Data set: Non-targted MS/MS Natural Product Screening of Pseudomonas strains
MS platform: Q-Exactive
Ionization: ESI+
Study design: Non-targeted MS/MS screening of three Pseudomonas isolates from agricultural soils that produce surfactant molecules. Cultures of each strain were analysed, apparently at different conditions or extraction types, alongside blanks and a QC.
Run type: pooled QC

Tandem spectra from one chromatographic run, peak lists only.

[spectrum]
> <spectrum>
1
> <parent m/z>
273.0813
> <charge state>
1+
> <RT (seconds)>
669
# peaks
(80.9456, 84)
(81.0707, 32)
(98.9564, 57)
(116.9664, 374)
(137.0389, 81)
(138.9870, 39)
(142.9819, 231)
(154.9815, 80)
(156.9976, 1000)
(171.0131, 219)
(179.0182, 79)
(185.0301, 41)
(197.0289, 885)
(215.0392, 938)
(228.1798, 50)
(273.0813, 304)

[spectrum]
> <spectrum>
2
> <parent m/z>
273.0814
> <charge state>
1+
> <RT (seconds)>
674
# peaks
(80.9458, 110)
(81.0705, 47)
(98.9564, 55)
(116.9664, 368)
(137.0390, 68)
(138.9874, 35)
(142.9819, 192)
(154.9815, 83)
(156.9975, 1000)
(171.0130, 215)
(179.0186, 59)
(197.0288, 925)
(215.0393, 916)
(228.1792, 40)
(273.0814, 295)

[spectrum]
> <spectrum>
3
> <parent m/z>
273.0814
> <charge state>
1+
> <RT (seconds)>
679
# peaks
(80.9457, 90)
(98.9563, 37)
(116.9665, 378)
(137.0389, 57)
(138.9869, 33)
(142.9818, 213)
(154.9818, 87)
(156.9976, 901)
(171.0131, 225)
(179.0183, 49)
(197.0288, 844)
(215.0393, 1000)
(228.1788, 40)
(228.2310, 39)
(273.0811, 324)

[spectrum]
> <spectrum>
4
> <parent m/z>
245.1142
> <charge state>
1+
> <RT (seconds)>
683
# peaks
(75.9102, 10)
(88.9528, 18)
(96.0337, 13)
(105.0387, 35)
(105.9555, 24)
(114.9676, 13)
(116.0531, 274)
(123.9660, 18)
(128.1437, 20)
(131.9707, 15)
(132.9890, 24)
(133.0175, 17)
(149.9817, 18)
(151.0274, 17)
(160.0021, 131)
(161.9811, 25)
(168.9535, 17)
(172.1155, 190)
(189.0507, 36)
(204.0877, 107)
(245.1140, 1000)

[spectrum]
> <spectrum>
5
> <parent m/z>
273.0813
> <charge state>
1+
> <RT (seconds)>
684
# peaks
(80.9455, 83)
(81.0705, 54)
(98.9561, 60)
(116.9664, 393)
(137.0387, 57)
(138.9867, 34)
(142.9817, 187)
(154.9818, 71)
(156.9975, 910)
(171.0129, 219)
(179.0179, 47)
(185.0285, 37)
(197.0287, 916)
(215.0393, 1000)
(228.1787, 53)
(273.0811, 320)

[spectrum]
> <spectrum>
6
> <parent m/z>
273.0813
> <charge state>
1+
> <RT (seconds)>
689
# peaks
(80.9456, 85)
(81.0708, 52)
(98.9565, 54)
(116.9665, 340)
(137.0393, 83)
(138.9870, 33)
(142.9819, 203)
(154.9822, 68)
(156.9975, 1000)
(168.9978, 31)
(171.0134, 217)
(179.0186, 43)
(197.0289, 873)
(215.0394, 961)
(228.1793, 42)
(228.2320, 33)
(273.0815, 277)

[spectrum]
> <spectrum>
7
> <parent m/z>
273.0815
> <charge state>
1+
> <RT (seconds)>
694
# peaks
(80.9457, 71)
(81.0705, 45)
(98.9562, 51)
(116.9666, 400)
(137.0393, 80)
(138.9867, 33)
(142.9820, 228)
(154.9821, 74)
(156.9977, 1000)
(171.0132, 220)
(179.0188, 85)
(197.0290, 967)
(215.0395, 907)
(228.1780, 50)
(228.2321, 34)
(273.0814, 302)

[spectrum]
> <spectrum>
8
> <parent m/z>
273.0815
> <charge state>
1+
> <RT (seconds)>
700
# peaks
(80.9457, 112)
(98.9561, 48)
(116.9665, 386)
(137.0389, 89)
(138.9870, 38)
(142.9818, 252)
(154.9823, 92)
(156.9976, 976)
(171.0132, 216)
(179.0182, 51)
(185.0291, 43)
(197.0289, 1000)
(215.0395, 964)
(228.1785, 39)
(255.1726, 33)
(273.0813, 357)

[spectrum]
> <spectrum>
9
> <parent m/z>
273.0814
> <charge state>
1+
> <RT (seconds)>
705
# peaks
(80.9457, 75)
(81.0705, 51)
(98.9561, 70)
(116.9665, 412)
(137.0391, 102)
(138.9873, 41)
(142.9819, 245)
(154.9823, 92)
(156.9975, 993)
(163.1477, 39)
(171.0134, 222)
(179.0182, 59)
(185.0290, 39)
(197.0288, 923)
(215.0393, 1000)
(228.1783, 61)
(273.0815, 308)

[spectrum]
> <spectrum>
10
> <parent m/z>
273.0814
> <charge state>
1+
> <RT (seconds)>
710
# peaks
(80.9458, 94)
(81.0705, 50)
(98.9563, 54)
(116.9665, 374)
(137.0388, 86)
(138.9870, 43)
(139.9819, 41)
(142.9820, 251)
(154.9820, 96)
(156.9977, 1000)
(163.1484, 37)
(171.0132, 248)
(179.0188, 63)
(185.0291, 47)
(197.0290, 948)
(215.0394, 980)
(228.1779, 73)
(255.1740, 54)
(273.0816, 316)

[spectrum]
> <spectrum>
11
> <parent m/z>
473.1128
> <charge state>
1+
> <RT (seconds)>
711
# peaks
(104.8936, 45)
(116.0532, 966)
(172.1155, 1000)
(180.9196, 42)

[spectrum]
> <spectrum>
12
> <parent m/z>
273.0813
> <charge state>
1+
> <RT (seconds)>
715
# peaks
(80.9459, 113)
(81.0703, 44)
(98.9562, 41)
(116.9665, 415)
(137.0386, 60)
(142.9817, 201)
(154.9820, 87)
(156.9975, 1000)
(163.1477, 44)
(171.0133, 230)
(185.0287, 34)
(197.0289, 925)
(215.0393, 972)
(228.1789, 56)
(273.0811, 339)
